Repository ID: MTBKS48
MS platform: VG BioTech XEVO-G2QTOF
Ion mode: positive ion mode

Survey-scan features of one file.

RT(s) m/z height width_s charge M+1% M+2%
540 111.521 4.0e2 1 - - -
541 141.985 3.9e2 2 - - -
541 110.020 4.7e2 1 - - -
542 186.956 4.0e2 1 - - -
542 111.522 3.4e2 1 - - -
542 158.962 5.8e2 1 - - -
543 184.986 6.5e2 1 - - -
543 130.049 4.5e2 2 - - -
543 141.983 3.7e2 2 - - -
543 110.020 6.8e2 1 - - -
544 90.506 3.7e2 1 - - -
544 184.985 5.8e2 2 - - -
544 158.960 3.8e2 3 1 12 -
545 90.508 4.3e2 2 - - -
545 158.962 5.6e2 4 - - -
547 90.509 4.4e2 1 - - -
547 110.020 4.0e2 1 - - -
547 158.964 3.6e2 1 - - -
548 158.959 5.2e2 1 - - -
549 130.048 4.4e2 1 - - -
549 111.521 3.8e2 2 - - -
550 90.507 4.0e2 1 - - -
551 184.986 6.0e2 6 - - -
551 111.521 4.4e2 1 - - -
551 130.050 3.6e2 1 - - -
552 111.524 3.6e2 1 - - -
554 130.050 3.5e2 1 - - -
554 478.299 6.2e2 1 - - -
554 141.985 5.1e2 2 - - -
555 337.271 4.9e2 3 - - -
555 478.290 5.7e2 1 - - -
555 337.279 4.0e2 1 - - -
555 90.508 4.0e2 3 - - -
555 284.909 3.6e2 3 - - -
556 90.505 3.5e2 1 - - -
556 520.333 9.3e2 1 - - -
556 200.199 7.6e2 1 - - -
556 478.290 6.7e2 1 1 30 -
557 184.986 6.0e2 7 - - -
557 141.982 3.9e2 2 - - -
557 521.340 4.2e2 3 - - -
559 520.328 5.4e2 1 - - -
559 156.991 4.2e2 2 - - -
559 184.984 5.5e2 3 - - -
560 520.338 7.7e2 1 - - -
560 110.022 3.4e2 3 - - -
560 110.019 4.6e2 1 - - -
563 111.521 3.4e2 1 - - -
563 130.048 3.5e2 1 - - -
565 141.984 3.9e2 1 - - -
565 90.507 4.5e2 1 - - -
565 158.963 3.7e2 1 - - -
566 110.021 3.9e2 1 - - -
566 156.991 3.5e2 1 - - -
566 478.293 9.4e2 5 1 29 -
567 186.980 4.0e2 1 - - -
567 284.912 3.7e2 1 - - -
567 141.984 3.6e2 2 - - -
568 110.021 4.1e2 1 - - -
568 141.986 4.0e2 1 - - -
568 184.985 7.0e2 4 - - -
568 327.380 3.7e2 1 - - -
569 111.522 4.4e2 1 - - -
569 90.509 4.3e2 1 - - -
569 141.983 4.0e2 2 - - -
569 158.962 4.0e2 1 - - -
570 110.019 4.6e2 3 - - -
570 521.352 3.5e2 1 - - -
571 478.300 5.7e2 1 - - -
571 478.287 4.5e2 1 - - -
571 139.993 4.7e2 1 - - -
572 141.983 4.5e2 3 - - -
572 111.522 4.3e2 1 - - -
573 141.985 3.8e2 1 - - -
575 186.977 3.6e2 0 - - -
575 141.984 4.2e2 3 - - -
575 184.991 3.7e2 1 - - -
575 282.276 3.5e2 1 - - -
575 184.985 6.4e2 5 - - -
576 184.989 5.5e2 1 - - -
576 90.508 5.2e2 1 - - -
577 110.020 4.8e2 1 - - -
577 235.167 3.7e2 1 - - -
579 90.510 4.6e2 3 - - -
579 113.015 3.7e2 1 - - -
579 110.020 4.5e2 4 - - -
580 186.983 3.4e2 3 - - -
580 223.990 3.5e2 1 - - -
580 111.521 4.3e2 1 - - -
581 141.983 5.4e2 1 - - -
581 184.985 8.3e2 7 - - -
582 284.914 3.5e2 1 - - -
584 284.907 3.5e2 1 - - -
585 195.995 3.4e2 1 - - -
585 141.982 3.8e2 1 - - -
586 641.449 3.7e2 1 - - -
586 90.510 3.7e2 2 - - -
587 130.050 4.0e2 3 - - -
587 223.989 3.8e2 2 - - -
587 641.441 9.2e2 4 - - -
